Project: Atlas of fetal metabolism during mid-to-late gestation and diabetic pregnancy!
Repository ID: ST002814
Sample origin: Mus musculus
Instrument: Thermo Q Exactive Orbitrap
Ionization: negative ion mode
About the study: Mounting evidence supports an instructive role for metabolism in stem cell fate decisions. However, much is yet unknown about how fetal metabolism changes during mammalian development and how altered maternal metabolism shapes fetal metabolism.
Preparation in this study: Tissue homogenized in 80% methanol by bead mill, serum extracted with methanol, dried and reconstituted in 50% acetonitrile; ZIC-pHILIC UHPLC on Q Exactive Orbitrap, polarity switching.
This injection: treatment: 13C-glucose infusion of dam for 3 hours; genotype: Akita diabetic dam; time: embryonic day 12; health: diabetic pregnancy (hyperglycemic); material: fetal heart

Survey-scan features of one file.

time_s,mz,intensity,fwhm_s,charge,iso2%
460,218.009,2.5e4,16,-,-
460,250.144,2.1e4,142,-,-
460,381.202,2.0e4,86,-,-
464,307.114,2.2e5,25,-,-
464,166.017,2.0e5,28,-,-
464,264.108,2.0e5,19,-,-
464,444.171,2.0e5,22,1,-
464,199.036,1.8e5,28,-,-
464,291.076,1.5e5,22,-,-
464,521.130,9.1e4,15,1,-
464,209.012,6.5e4,19,-,-
464,386.129,6.3e4,18,-,-
464,614.156,6.3e4,15,-,-
464,302.098,4.6e4,15,-,-
464,328.127,4.3e4,13,-,-
464,76.519,2.7e4,16,-,-
464,286.006,2.1e4,16,-,-
467,341.108,2.3e5,25,1,-
467,173.008,1.7e5,59,-,-
467,148.031,9.8e4,15,-,-
467,272.088,8.7e4,31,-,-
467,217.013,7.7e4,28,-,-
467,446.073,6.7e4,19,-,-
467,183.028,6.0e4,40,-,-
467,488.160,5.9e4,15,-,-
467,95.979,4.9e4,226,-,-
467,147.095,4.1e4,19,-,-
467,131.501,4.1e4,19,-,-
467,302.054,3.3e4,19,-,-
467,144.065,3.2e4,44,-,-
467,148.099,3.1e4,15,-,-
467,475.145,3.0e4,12,-,-
467,96.993,3.0e4,22,-,-
470,489.141,2.2e5,22,1,-
470,146.036,1.1e5,31,-,-
470,316.083,7.7e4,25,-,-
470,361.101,6.9e4,15,-,-
470,190.035,6.5e4,66,-,-
470,317.086,6.4e4,25,-,-
470,295.105,6.3e4,19,-,-
470,306.138,5.4e4,18,-,-
470,189.039,5.3e4,75,-,-
470,152.001,5.3e4,22,-,-
470,637.191,4.9e4,19,-,-
470,76.969,4.9e4,246,-,-
470,301.114,4.3e4,22,-,-
470,146.057,3.9e4,19,-,-
470,454.125,3.4e4,15,-,-
470,243.061,3.3e4,12,-,-
470,184.932,3.2e4,157,-,-
470,222.003,2.9e4,22,-,-
470,383.083,2.8e4,12,-,-
470,658.175,2.5e4,15,-,-
470,149.048,2.4e4,16,-,-
473,130.041,2.2e5,28,-,-
473,175.023,2.2e5,28,1,15
473,135.038,2.1e5,12,-,-
473,168.026,2.1e5,31,-,-
473,145.998,2.0e5,22,-,-
473,204.050,1.7e5,25,1,-
473,315.080,1.6e5,25,-,-
473,146.093,1.6e5,25,-,-
473,146.068,1.5e5,19,-,-
473,293.098,1.4e5,19,-,-
473,146.020,1.3e5,19,-,-
473,397.113,1.2e5,19,-,-
473,476.163,1.1e5,19,1,-
473,146.061,1.0e5,15,-,-
473,469.124,9.2e4,22,-,-
473,96.979,9.0e4,16,-,-
473,258.038,8.5e4,22,-,-
473,244.102,8.3e4,12,-,-
473,498.146,5.9e4,19,-,-
473,294.101,5.8e4,22,-,-
473,292.067,5.7e4,25,-,-
473,287.100,5.2e4,22,-,-
473,251.055,5.1e4,19,-,-
473,96.976,4.6e4,120,-,-
473,544.166,3.8e4,19,-,-
473,337.127,3.7e4,25,-,-
473,250.092,3.3e4,12,-,-
473,170.033,3.1e4,28,-,-
473,182.928,2.5e4,82,-,-
473,202.002,2.5e4,19,-,-
473,133.012,2.4e4,22,-,-
473,167.033,2.0e4,22,-,-
473,157.013,1.7e4,19,-,-
473,166.065,1.7e4,15,-,-
476,146.052,2.4e5,25,-,-
476,168.042,2.1e5,25,-,-
476,427.124,1.9e5,19,-,-
476,280.035,1.6e5,22,-,-
476,200.068,1.4e5,19,-,-
476,659.229,1.4e5,19,1,43
476,95.960,1.2e5,22,-,-
476,228.063,1.2e5,22,-,-
476,365.123,9.0e4,15,-,-
476,146.053,8.3e4,25,-,-
476,357.133,6.8e4,28,-,-
476,98.972,6.4e4,25,-,-
476,200.055,6.2e4,22,-,-
476,512.175,5.4e4,16,-,-
476,842.294,5.4e4,12,-,-
476,695.241,5.3e4,15,-,-
476,226.047,4.9e4,25,-,-
476,148.057,4.5e4,12,-,-
476,180.951,4.5e4,34,-,-
476,478.170,4.1e4,15,-,-
476,245.055,3.7e4,25,-,-
476,72.008,3.6e4,28,-,-
476,681.210,3.6e4,12,-,-
476,266.040,3.3e4,22,-,-
476,247.093,3.2e4,31,-,-
476,154.026,3.1e4,19,-,-
476,199.024,2.7e4,22,-,-
476,540.198,2.7e4,16,-,-
476,106.040,2.0e4,16,-,-
479,156.029,1.8e5,25,-,-
479,294.050,1.1e5,15,-,-
479,131.988,8.4e4,13,-,-
479,244.016,8.4e4,28,-,-
479,173.978,8.3e4,22,-,-
479,351.093,7.6e4,25,-,-
479,244.097,7.1e4,19,-,-
479,146.030,7.1e4,25,-,-
479,96.971,6.2e4,28,-,-
479,548.189,5.6e4,15,-,-
479,169.030,5.3e4,28,-,-
479,462.148,4.7e4,16,-,-
479,441.103,4.3e4,15,-,-
479,242.079,4.0e4,22,-,-
479,349.119,3.9e4,28,-,-
479,244.022,3.5e4,31,-,-
479,279.082,3.4e4,13,-,-
479,534.157,2.7e4,13,-,-
479,249.149,2.0e4,184,-,-
482,132.011,2.2e5,25,-,-
482,174.014,2.2e5,22,1,-
482,132.023,1.9e5,19,-,-
482,174.063,1.8e5,10,1,-
482,174.047,1.6e5,25,-,-
482,132.034,1.5e5,25,-,-
482,96.957,9.5e4,16,-,-
482,174.046,8.7e4,28,-,-
482,182.988,8.6e4,47,-,-
482,132.069,8.3e4,22,-,-
482,96.978,8.0e4,16,-,-
482,267.071,8.0e4,41,-,-
482,174.050,7.0e4,22,-,-
482,132.035,6.8e4,22,-,-
482,645.214,5.6e4,13,-,-
482,174.068,5.5e4,19,-,-
482,178.053,5.1e4,22,-,-
482,115.022,5.1e4,22,-,-
482,343.090,4.4e4,16,-,-
482,132.037,4.2e4,25,-,-
482,174.052,4.0e4,19,-,-
482,427.087,3.6e4,16,-,-
482,237.091,2.7e4,165,-,-
482,134.018,2.6e4,19,-,-
482,158.081,2.0e4,35,-,-
485,334.124,1.8e5,19,-,-
485,301.064,1.6e5,19,-,-
485,131.081,8.7e4,19,-,-
485,175.037,8.5e4,22,-,-
485,302.068,6.9e4,19,-,-
485,213.016,5.8e4,25,-,-
485,303.071,5.3e4,16,-,-
485,382.099,5.0e4,19,-,-
485,278.051,3.7e4,22,-,-
485,236.077,2.9e4,25,-,-
485,117.009,2.7e4,19,-,-
485,293.019,2.5e4,13,-,-
485,283.104,2.4e4,13,-,-
485,185.154,1.8e4,612,-,-
485,187.013,1.5e4,35,-,-
485,166.076,1.4e4,32,-,-
488,174.064,2.4e5,25,1,-
488,132.024,1.9e5,22,-,-
488,174.011,9.9e4,16,-,-
488,337.077,8.3e4,19,-,-
488,116.006,8.2e4,25,-,-
488,174.102,8.2e4,22,-,-
488,133.026,7.0e4,22,-,-
488,132.007,6.2e4,25,-,-
488,374.085,6.1e4,26,-,-
488,174.007,6.0e4,22,-,-
488,191.009,6.0e4,25,-,-
488,392.095,4.7e4,26,-,-
488,357.106,4.2e4,26,-,-
488,134.052,3.1e4,22,-,-
488,320.061,2.9e4,13,-,-
488,142.049,2.8e4,118,-,-
488,91.030,2.5e4,137,-,-
492,366.066,2.3e5,16,1,-
492,300.048,1.8e5,25,1,-
492,288.052,1.6e5,16,-,-
492,384.077,1.5e5,16,1,-
492,159.028,1.0e5,32,-,-
492,289.055,9.4e4,16,-,-
